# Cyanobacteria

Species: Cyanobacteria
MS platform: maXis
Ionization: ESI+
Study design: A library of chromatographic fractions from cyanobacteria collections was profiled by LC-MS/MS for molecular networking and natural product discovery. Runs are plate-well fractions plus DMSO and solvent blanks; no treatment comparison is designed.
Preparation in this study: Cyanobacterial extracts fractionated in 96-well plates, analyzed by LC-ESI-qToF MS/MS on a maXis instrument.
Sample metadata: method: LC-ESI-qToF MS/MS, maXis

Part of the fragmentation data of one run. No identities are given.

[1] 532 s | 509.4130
119.033 (Intensität 38),
128.058 (Intensität 38),
138.056 (Intensität 37),
178.093 (Intensität 62),
193.103 (Intensität 31),
199.144 (Intensität 35),
235.069 (Intensität 36),
267.118 (Intensität 39),
268.153 (Intensität 38),
282.208 (Intensität 36),
298.225 (Intensität 31),
299.229 (Intensität 34),
305.099 (Intensität 34),
332.179 (Intensität 33),
333.301 (Intensität 33),
334.173 (Intensität 49),
358.441 (Intensität 34),
362.180 (Intensität 43),
364.282 (Intensität 31),
405.294 (Intensität 32),
410.216 (Intensität 36),
423.215 (Intensität 36),
435.249 (Intensität 100),
436.249 (Intensität 100),
468.351 (Intensität 36),
473.265 (Intensität 36),
505.736 (Intensität 36),
507.373 (Intensität 47)

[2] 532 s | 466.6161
134.093 (Intensität 64),
135.051 (Intensität 51),
146.120 (Intensität 64),
165.092 (Intensität 50),
185.099 (Intensität 50),
196.968 (Intensität 50),
207.082 (Intensität 53),
213.119 (Intensität 65),
214.094 (Intensität 100),
232.096 (Intensität 70),
242.282 (Intensität 93),
250.133 (Intensität 55),
260.181 (Intensität 46),
313.192 (Intensität 51),
327.946 (Intensität 51),
330.180 (Intensität 69),
336.181 (Intensität 51),
390.378 (Intensität 56),
401.226 (Intensität 53),
414.731 (Intensität 56),
426.156 (Intensität 71),
431.811 (Intensität 53),
438.290 (Intensität 49),
450.256 (Intensität 46),
463.339 (Intensität 56),
464.257 (Intensität 50),
464.375 (Intensität 56),
464.715 (Intensität 47)

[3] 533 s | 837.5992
174.086 (Intensität 20),
202.119 (Intensität 16),
226.951 (Intensität 13),
234.090 (Intensität 13),
287.158 (Intensität 23),
314.134 (Intensität 17),
318.116 (Intensität 32),
364.227 (Intensität 19),
366.189 (Intensität 20),
366.238 (Intensität 17),
396.248 (Intensität 18),
398.228 (Intensität 37),
399.232 (Intensität 23),
400.238 (Intensität 14),
410.232 (Intensität 13),
428.241 (Intensität 47),
429.246 (Intensität 18),
430.919 (Intensität 18),
432.204 (Intensität 27),
433.201 (Intensität 16),
445.233 (Intensität 14),
446.173 (Intensität 26),
464.191 (Intensität 100),
465.201 (Intensität 35),
467.180 (Intensität 12),
566.902 (Intensität 16),
834.448 (Intensität 15),
835.435 (Intensität 26)

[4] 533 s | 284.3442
102.102 (Intensität 62),
120.864 (Intensität 64),
145.112 (Intensität 91),
185.131 (Intensität 86),
188.868 (Intensität 84),
198.112 (Intensität 86),
208.172 (Intensität 70),
229.195 (Intensität 71),
240.135 (Intensität 62),
243.217 (Intensität 73),
244.146 (Intensität 100),
247.246 (Intensität 66),
265.256 (Intensität 70),
268.297 (Intensität 77),
268.835 (Intensität 84),
273.146 (Intensität 75)

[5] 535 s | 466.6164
135.056 (Intensität 62),
138.056 (Intensität 66),
174.091 (Intensität 92),
196.129 (Intensität 58),
203.113 (Intensität 63),
210.807 (Intensität 62),
212.101 (Intensität 61),
214.097 (Intensität 79),
214.158 (Intensität 62),
245.191 (Intensität 58),
266.887 (Intensität 76),
268.144 (Intensität 72),
271.134 (Intensität 58),
285.168 (Intensität 57),
345.132 (Intensität 72),
403.194 (Intensität 58),
420.673 (Intensität 67),
421.179 (Intensität 74),
422.299 (Intensität 70),
427.303 (Intensität 67),
430.288 (Intensität 59),
432.150 (Intensität 97),
441.939 (Intensität 61),
451.753 (Intensität 59),
462.338 (Intensität 61),
463.346 (Intensität 93),
464.281 (Intensität 74),
464.320 (Intensität 100)

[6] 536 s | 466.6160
105.069 (Intensität 65),
109.097 (Intensität 85),
142.081 (Intensität 68),
163.113 (Intensität 71),
199.116 (Intensität 83),
199.201 (Intensität 72),
212.100 (Intensität 90),
226.132 (Intensität 62),
235.795 (Intensität 83),
237.169 (Intensität 65),
242.276 (Intensität 64),
244.145 (Intensität 79),
262.923 (Intensität 89),
275.096 (Intensität 64),
277.100 (Intensität 62),
284.102 (Intensität 100),
290.163 (Intensität 69),
305.058 (Intensität 65),
314.240 (Intensität 83),
322.273 (Intensität 64),
331.197 (Intensität 62),
384.955 (Intensität 78),
385.311 (Intensität 74),
394.482 (Intensität 74),
400.787 (Intensität 64),
459.381 (Intensität 67),
463.290 (Intensität 72),
463.354 (Intensität 72)

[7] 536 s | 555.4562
116.030 (Intensität 46),
129.078 (Intensität 40),
150.123 (Intensität 40),
159.125 (Intensität 46),
174.087 (Intensität 100),
179.122 (Intensität 38),
210.091 (Intensität 36),
226.120 (Intensität 46),
229.099 (Intensität 39),
235.080 (Intensität 43),
239.131 (Intensität 38),
241.154 (Intensität 38),
243.133 (Intensität 38),
283.152 (Intensität 35),
313.270 (Intensität 36),
324.151 (Intensität 61),
343.263 (Intensität 46),
344.267 (Intensität 46),
349.140 (Intensität 64),
377.275 (Intensität 36),
385.401 (Intensität 46),
412.408 (Intensität 36),
445.317 (Intensität 39),
456.294 (Intensität 36),
485.491 (Intensität 39),
509.197 (Intensität 39),
529.293 (Intensität 42),
553.185 (Intensität 36)

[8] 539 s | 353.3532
97.100 (Intensität 22),
105.069 (Intensität 27),
139.140 (Intensität 20),
147.033 (Intensität 25),
149.094 (Intensität 28),
165.168 (Intensität 21),
188.053 (Intensität 20),
190.092 (Intensität 23),
207.131 (Intensität 20),
213.163 (Intensität 22),
252.252 (Intensität 23),
278.085 (Intensität 23),
279.074 (Intensität 20),
284.026 (Intensität 20),
285.142 (Intensität 25),
288.925 (Intensität 23),
290.190 (Intensität 21),
302.259 (Intensität 21),
303.266 (Intensität 31),
309.698 (Intensität 25),
310.188 (Intensität 35),
313.182 (Intensität 20),
314.292 (Intensität 26),
315.182 (Intensität 21),
330.853 (Intensität 24),
351.158 (Intensität 24),
351.242 (Intensität 20),
351.285 (Intensität 100)

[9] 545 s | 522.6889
105.067 (Intensität 70),
129.069 (Intensität 78),
147.115 (Intensität 62),
152.061 (Intensität 65),
208.103 (Intensität 68),
227.187 (Intensität 77),
235.129 (Intensität 70),
258.101 (Intensität 83),
270.315 (Intensität 62),
271.159 (Intensität 83),
271.258 (Intensität 85),
275.198 (Intensität 77),
302.848 (Intensität 82),
310.132 (Intensität 70),
332.179 (Intensität 75),
341.220 (Intensität 58),
351.326 (Intensität 70),
357.122 (Intensität 77),
377.375 (Intensität 62),
394.276 (Intensität 73),
411.212 (Intensität 62),
413.500 (Intensität 90),
416.499 (Intensität 62),
419.237 (Intensität 62),
432.179 (Intensität 100),
435.241 (Intensität 75),
468.106 (Intensität 70),
520.590 (Intensität 63)

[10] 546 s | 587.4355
84.882 (Intensität 19),
129.069 (Intensität 15),
137.040 (Intensität 15),
150.126 (Intensität 16),
175.101 (Intensität 15),
199.144 (Intensität 16),
215.119 (Intensität 14),
220.075 (Intensität 91),
230.037 (Intensität 30),
256.132 (Intensität 15),
274.120 (Intensität 18),
284.194 (Intensität 20),
310.174 (Intensität 15),
335.972 (Intensität 15),
344.251 (Intensität 16),
353.234 (Intensität 22),
366.241 (Intensität 100),
367.241 (Intensität 53),
368.245 (Intensität 14),
380.198 (Intensität 21),
398.211 (Intensität 37),
450.872 (Intensität 19),
472.888 (Intensität 15),
491.374 (Intensität 14),
503.303 (Intensität 15),
518.383 (Intensität 18),
540.325 (Intensität 15),
585.303 (Intensität 15)

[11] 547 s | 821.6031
114.098 (Intensität 23),
145.023 (Intensität 23),
177.126 (Intensität 20),
177.969 (Intensität 23),
211.024 (Intensität 20),
276.156 (Intensität 21),
286.122 (Intensität 30),
290.074 (Intensität 21),
296.087 (Intensität 25),
358.269 (Intensität 54),
359.274 (Intensität 34),
360.179 (Intensität 23),
366.236 (Intensität 34),
368.197 (Intensität 64),
369.197 (Intensität 27),
372.253 (Intensität 26),
389.248 (Intensität 21),
390.259 (Intensität 100),
391.262 (Intensität 37),
398.228 (Intensität 30),
412.243 (Intensität 35),
413.253 (Intensität 33),
416.219 (Intensität 23),
447.210 (Intensität 23),
747.501 (Intensität 22),
800.473 (Intensität 27),
819.438 (Intensität 23),
819.549 (Intensität 33)

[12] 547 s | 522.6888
58.030 (Intensität 49),
135.118 (Intensität 41),
141.072 (Intensität 41),
154.070 (Intensität 47),
177.036 (Intensität 37),
195.162 (Intensität 48),
221.073 (Intensität 39),
229.086 (Intensität 43),
254.047 (Intensität 41),
263.103 (Intensität 53),
268.303 (Intensität 37),
270.317 (Intensität 100),
294.921 (Intensität 37),
319.101 (Intensität 46),
320.870 (Intensität 38),
336.206 (Intensität 34),
361.166 (Intensität 48),
385.177 (Intensität 40),
428.195 (Intensität 36),
429.217 (Intensität 43),
466.337 (Intensität 39),
475.214 (Intensität 37),
481.368 (Intensität 36),
502.357 (Intensität 36),
507.491 (Intensität 39),
516.270 (Intensität 49),
519.363 (Intensität 37),
520.325 (Intensität 31)

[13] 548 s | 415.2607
45.976 (Intensität 64),
109.101 (Intensität 68),
116.054 (Intensität 67),
117.062 (Intensität 81),
142.080 (Intensität 77),
152.984 (Intensität 64),
159.109 (Intensität 64),
161.127 (Intensität 67),
173.125 (Intensität 67),
175.960 (Intensität 71),
177.092 (Intensität 70),
179.102 (Intensität 62),
206.195 (Intensität 67),
229.158 (Intensität 74),
251.180 (Intensität 65),
255.216 (Intensität 65),
258.005 (Intensität 93),
271.251 (Intensität 70),
285.231 (Intensität 64),
297.226 (Intensität 86),
297.259 (Intensität 62),
309.666 (Intensität 65),
311.244 (Intensität 64),
345.356 (Intensität 80),
346.993 (Intensität 68),
377.310 (Intensität 94),
412.294 (Intensität 100),
413.289 (Intensität 99)

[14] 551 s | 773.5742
148.082 (Intensität 62),
172.114 (Intensität 71),
180.952 (Intensität 58),
201.086 (Intensität 57),
226.951 (Intensität 94),
236.167 (Intensität 69),
288.139 (Intensität 59),
311.064 (Intensität 58),
320.189 (Intensität 54),
329.206 (Intensität 58),
336.191 (Intensität 58),
350.209 (Intensität 53),
362.928 (Intensität 82),
366.189 (Intensität 86),
366.244 (Intensität 70),
368.199 (Intensität 100),
369.231 (Intensität 54),
379.232 (Intensität 59),
391.085 (Intensität 56),
430.175 (Intensität 82),
445.122 (Intensität 54),
461.292 (Intensität 58),
507.329 (Intensität 55),
718.385 (Intensität 60),
770.413 (Intensität 67),
771.417 (Intensität 76),
771.489 (Intensität 69),
771.569 (Intensität 87)

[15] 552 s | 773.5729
226.954 (Intensität 98),
263.057 (Intensität 42),
356.163 (Intensität 67),
366.181 (Intensität 69),
366.236 (Intensität 53),
368.207 (Intensität 100),
369.195 (Intensität 48),
379.050 (Intensität 43),
415.194 (Intensität 53),
424.299 (Intensität 44),
430.906 (Intensität 62),
431.195 (Intensität 52),
432.188 (Intensität 61),
498.895 (Intensität 52),
513.325 (Intensität 51),
528.920 (Intensität 42),
544.368 (Intensität 42),
566.881 (Intensität 48),
610.292 (Intensität 55),
634.851 (Intensität 45),
717.394 (Intensität 50),
741.717 (Intensität 43),
748.501 (Intensität 45),
770.401 (Intensität 52),
770.550 (Intensität 44),
771.413 (Intensität 52),
771.473 (Intensität 51),
771.542 (Intensität 69)

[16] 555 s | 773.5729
148.074 (Intensität 14),
202.124 (Intensität 13),
220.077 (Intensität 13),
226.947 (Intensität 14),
300.140 (Intensität 26),
324.191 (Intensität 21),
334.218 (Intensität 14),
336.238 (Intensität 14),
356.164 (Intensität 22),
366.183 (Intensität 30),
366.241 (Intensität 39),
367.186 (Intensität 12),
367.245 (Intensität 22),
368.201 (Intensität 100),
369.203 (Intensität 16),
384.192 (Intensität 23),
399.213 (Intensität 20),
400.224 (Intensität 21),
415.192 (Intensität 12),
430.188 (Intensität 30),
432.199 (Intensität 34),
466.533 (Intensität 18),
494.561 (Intensität 13),
717.375 (Intensität 51),
718.371 (Intensität 26),
719.370 (Intensität 24),
771.463 (Intensität 14),
771.582 (Intensität 15)

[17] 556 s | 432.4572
90.983 (Intensität 21),
135.054 (Intensität 25),
157.103 (Intensität 21),
158.959 (Intensität 31),
175.109 (Intensität 26),
178.062 (Intensität 22),
182.893 (Intensität 19),
195.079 (Intensität 25),
212.109 (Intensität 26),
226.951 (Intensität 100),
229.135 (Intensität 18),
231.134 (Intensität 21),
233.119 (Intensität 21),
267.205 (Intensität 21),
294.938 (Intensität 22),
301.215 (Intensität 26),
303.097 (Intensität 22),
312.253 (Intensität 19),
316.848 (Intensität 20),
320.849 (Intensität 20),
342.331 (Intensität 18),
351.915 (Intensität 22),
364.156 (Intensität 19),
384.276 (Intensität 19),
389.180 (Intensität 21),
414.350 (Intensität 19),
426.160 (Intensität 20),
430.394 (Intensität 22)

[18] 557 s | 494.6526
128.139 (Intensität 33),
137.106 (Intensität 39),
164.147 (Intensität 33),
173.129 (Intensität 36),
226.945 (Intensität 35),
228.999 (Intensität 33),
240.154 (Intensität 38),
242.279 (Intensität 32),
246.939 (Intensität 35),
247.136 (Intensität 39),
256.987 (Intensität 39),
260.171 (Intensität 42),
270.317 (Intensität 37),
280.092 (Intensität 34),
282.178 (Intensität 41),
288.922 (Intensität 70),
297.133 (Intensität 41),
303.159 (Intensität 34),
319.204 (Intensität 37),
363.109 (Intensität 44),
378.722 (Intensität 43),
455.128 (Intensität 100),
455.351 (Intensität 38),
457.128 (Intensität 48),
476.343 (Intensität 35),
491.556 (Intensität 36),
492.262 (Intensität 41),
492.541 (Intensität 49)

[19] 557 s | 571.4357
95.085 (Intensität 33),
122.057 (Intensität 36),
166.093 (Intensität 35),
172.112 (Intensität 35),
185.131 (Intensität 41),
199.110 (Intensität 34),
200.948 (Intensität 35),
218.098 (Intensität 43),
243.943 (Intensität 37),
256.936 (Intensität 34),
271.133 (Intensität 46),
338.220 (Intensität 36),
358.222 (Intensität 38),
374.239 (Intensität 41),
376.201 (Intensität 37),
398.212 (Intensität 79),
400.221 (Intensität 35),
402.199 (Intensität 38),
426.211 (Intensität 100),
450.298 (Intensität 43),
457.225 (Intensität 38),
458.262 (Intensität 44),
461.219 (Intensität 47),
495.322 (Intensität 42),
524.392 (Intensität 39),
555.607 (Intensität 37),
569.379 (Intensität 35),
571.437 (Intensität 38)

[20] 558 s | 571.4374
124.077 (Intensität 40),
140.050 (Intensität 45),
150.099 (Intensität 47),
157.103 (Intensität 45),
174.086 (Intensität 58),
175.090 (Intensität 44),
201.093 (Intensität 43),
211.148 (Intensität 47),
231.197 (Intensität 52),
260.209 (Intensität 41),
268.169 (Intensität 47),
284.191 (Intensität 40),
286.099 (Intensität 47),
307.698 (Intensität 45),
334.661 (Intensität 41),
344.255 (Intensität 42),
366.239 (Intensität 100),
367.248 (Intensität 66),
374.217 (Intensität 63),
403.255 (Intensität 40),
426.210 (Intensität 44),
458.241 (Intensität 90),
459.211 (Intensität 67),
474.244 (Intensität 53),
481.042 (Intensität 51),
540.316 (Intensität 42),
541.318 (Intensität 40),
569.327 (Intensität 45)

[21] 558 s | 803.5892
133.058 (Intensität 20),
178.139 (Intensität 20),
226.951 (Intensität 40),
244.920 (Intensität 24),
279.227 (Intensität 21),
283.071 (Intensität 23),
294.231 (Intensität 21),
300.138 (Intensität 30),
351.206 (Intensität 20),
357.180 (Intensität 23),
361.196 (Intensität 21),
366.240 (Intensität 39),
385.191 (Intensität 26),
394.236 (Intensität 42),
397.249 (Intensität 44),
398.273 (Intensität 20),
399.212 (Intensität 34),
425.265 (Intensität 23),
430.193 (Intensität 55),
432.194 (Intensität 53),
433.202 (Intensität 30),
460.197 (Intensität 32),
461.191 (Intensität 26),
705.450 (Intensität 22),
743.424 (Intensität 100),
744.425 (Intensität 26),
801.439 (Intensität 25),
801.525 (Intensität 42)

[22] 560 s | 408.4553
92.057 (Intensität 30),
107.086 (Intensität 34),
125.018 (Intensität 31),
130.158 (Intensität 73),
131.155 (Intensität 41),
143.124 (Intensität 33),
156.133 (Intensität 46),
171.061 (Intensität 34),
192.075 (Intensität 32),
207.174 (Intensität 36),
210.166 (Intensität 30),
212.150 (Intensität 35),
213.204 (Intensität 31),
226.063 (Intensität 32),
226.953 (Intensität 50),
227.175 (Intensität 38),
264.230 (Intensität 33),
265.141 (Intensität 30),
266.245 (Intensität 100),
280.262 (Intensität 41),
282.235 (Intensität 30),
285.262 (Intensität 38),
315.935 (Intensität 52),
370.169 (Intensität 31),
375.723 (Intensität 34),
390.382 (Intensität 40),
393.313 (Intensität 39),
406.207 (Intensität 36)

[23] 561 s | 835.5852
150.062 (Intensität 21),
191.100 (Intensität 21),
202.118 (Intensität 45),
226.950 (Intensität 73),
249.114 (Intensität 24),
256.129 (Intensität 32),
260.135 (Intensität 25),
272.176 (Intensität 23),
288.915 (Intensität 25),
301.176 (Intensität 46),
318.114 (Intensität 38),
325.187 (Intensität 21),
366.241 (Intensität 71),
398.228 (Intensität 100),
428.262 (Intensität 22),
448.372 (Intensität 26),
463.180 (Intensität 25),
464.189 (Intensität 25),
495.366 (Intensität 26),
566.905 (Intensität 28),
605.343 (Intensität 21),
696.844 (Intensität 28),
702.804 (Intensität 21),
702.850 (Intensität 31),
708.371 (Intensität 34),
722.625 (Intensität 21),
833.438 (Intensität 23),
833.463 (Intensität 54)

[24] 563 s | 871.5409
65.977 (Intensität 14),
173.060 (Intensität 14),
189.085 (Intensität 18),
202.119 (Intensität 26),
244.123 (Intensität 16),
266.057 (Intensität 20),
302.117 (Intensität 25),
344.270 (Intensität 15),
350.085 (Intensität 100),
351.085 (Intensität 33),
352.233 (Intensität 17),
362.915 (Intensität 20),
366.233 (Intensität 21),
380.215 (Intensität 15),
381.225 (Intensität 15),
384.210 (Intensität 39),
398.227 (Intensität 46),
399.231 (Intensität 26),
445.186 (Intensität 14),
448.152 (Intensität 22),
448.374 (Intensität 27),
463.180 (Intensität 27),
465.190 (Intensität 17),
472.286 (Intensität 15),
506.300 (Intensität 14),
868.481 (Intensität 16),
868.588 (Intensität 18),
869.503 (Intensität 16)

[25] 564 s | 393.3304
90.945 (Intensität 79),
98.091 (Intensität 79),
123.121 (Intensität 89),
125.005 (Intensität 95),
130.166 (Intensität 77),
142.073 (Intensität 79),
142.130 (Intensität 83),
156.135 (Intensität 73),
167.991 (Intensität 70),
189.086 (Intensität 73),
203.021 (Intensität 80),
206.107 (Intensität 70),
239.137 (Intensität 73),
242.026 (Intensität 77),
247.045 (Intensität 71),
262.161 (Intensität 100),
281.072 (Intensität 73),
306.174 (Intensität 71),
322.147 (Intensität 73),
326.753 (Intensität 83),
349.198 (Intensität 71),
350.811 (Intensität 74),
371.326 (Intensität 86),
372.197 (Intensität 79),
382.351 (Intensität 71),
387.430 (Intensität 70),
391.276 (Intensität 88),
391.334 (Intensität 76)

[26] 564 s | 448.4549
109.045 (Intensität 3),
122.059 (Intensität 5),
155.106 (Intensität 4),
171.077 (Intensität 4),
171.116 (Intensität 4),
179.126 (Intensität 4),
181.043 (Intensität 3),
194.140 (Intensität 4),
206.146 (Intensität 6),
207.764 (Intensität 3),
221.947 (Intensität 4),
223.066 (Intensität 4),
226.952 (Intensität 3),
248.196 (Intensität 6),
274.212 (Intensität 6),
292.222 (Intensität 6),
306.240 (Intensität 6),
317.229 (Intensität 6),
318.239 (Intensität 100),
319.242 (Intensität 28),
320.242 (Intensität 8),
343.141 (Intensität 4),
345.357 (Intensität 4),
365.266 (Intensität 15),
366.272 (Intensität 4),
380.198 (Intensität 4),
430.360 (Intensität 15),
431.369 (Intensität 14)

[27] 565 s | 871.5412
73.000 (Intensität 8),
146.112 (Intensität 7),
202.121 (Intensität 12),
224.105 (Intensität 7),
226.950 (Intensität 10),
254.114 (Intensität 7),
258.139 (Intensität 7),
271.171 (Intensität 8),
275.191 (Intensität 7),
276.222 (Intensität 7),
302.117 (Intensität 17),
317.218 (Intensität 7),
318.239 (Intensität 54),
319.239 (Intensität 11),
350.083 (Intensität 18),
371.986 (Intensität 7),
395.225 (Intensität 7),
398.228 (Intensität 17),
399.231 (Intensität 9),
447.263 (Intensität 8),
448.202 (Intensität 7),
448.268 (Intensität 7),
448.373 (Intensität 100),
449.377 (Intensität 56),
463.178 (Intensität 7),
515.244 (Intensität 7),
867.567 (Intensität 7),
869.361 (Intensität 8)

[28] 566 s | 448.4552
248.197 (Intensität 7),
274.213 (Intensität 3),
292.227 (Intensität 4),
306.240 (Intensität 3),
317.233 (Intensität 4),
318.239 (Intensität 100),
319.242 (Intensität 26),
320.245 (Intensität 3),
365.271 (Intensität 3),
430.365 (Intensität 10),
431.372 (Intensität 8),
446.357 (Intensität 3)

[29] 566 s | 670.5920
130.061 (Intensität 11),
173.135 (Intensität 15),
198.117 (Intensität 12),
224.130 (Intensität 17),
237.136 (Intensität 24),
238.150 (Intensität 26),
251.150 (Intensität 14),
291.182 (Intensität 18),
292.182 (Intensität 15),
305.196 (Intensität 13),
336.166 (Intensität 11),
344.205 (Intensität 12),
355.238 (Intensität 12),
398.253 (Intensität 24),
398.313 (Intensität 11),
399.256 (Intensität 19),
400.263 (Intensität 18),
413.280 (Intensität 12),
414.293 (Intensität 19),
453.314 (Intensität 35),
454.315 (Intensität 65),
455.319 (Intensität 19),
456.335 (Intensität 13),
486.341 (Intensität 11),
502.286 (Intensität 100),
503.289 (Intensität 45),
668.466 (Intensität 12),
668.988 (Intensität 13)

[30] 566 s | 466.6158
100.951 (Intensität 56),
149.130 (Intensität 43),
151.090 (Intensität 53),
157.140 (Intensität 47),
167.986 (Intensität 51),
168.148 (Intensität 67),
192.144 (Intensität 48),
235.202 (Intensität 46),
242.284 (Intensität 80),
245.063 (Intensität 43),
247.092 (Intensität 50),
249.252 (Intensität 51),
281.245 (Intensität 69),
294.149 (Intensität 50),
294.231 (Intensität 42),
322.258 (Intensität 41),
326.106 (Intensität 53),
334.211 (Intensität 49),
365.117 (Intensität 50),
378.265 (Intensität 40),
380.307 (Intensität 57),
394.067 (Intensität 47),
416.061 (Intensität 49),
426.321 (Intensität 42),
432.857 (Intensität 44),
445.749 (Intensität 44),
448.230 (Intensität 43),
464.162 (Intensität 100)
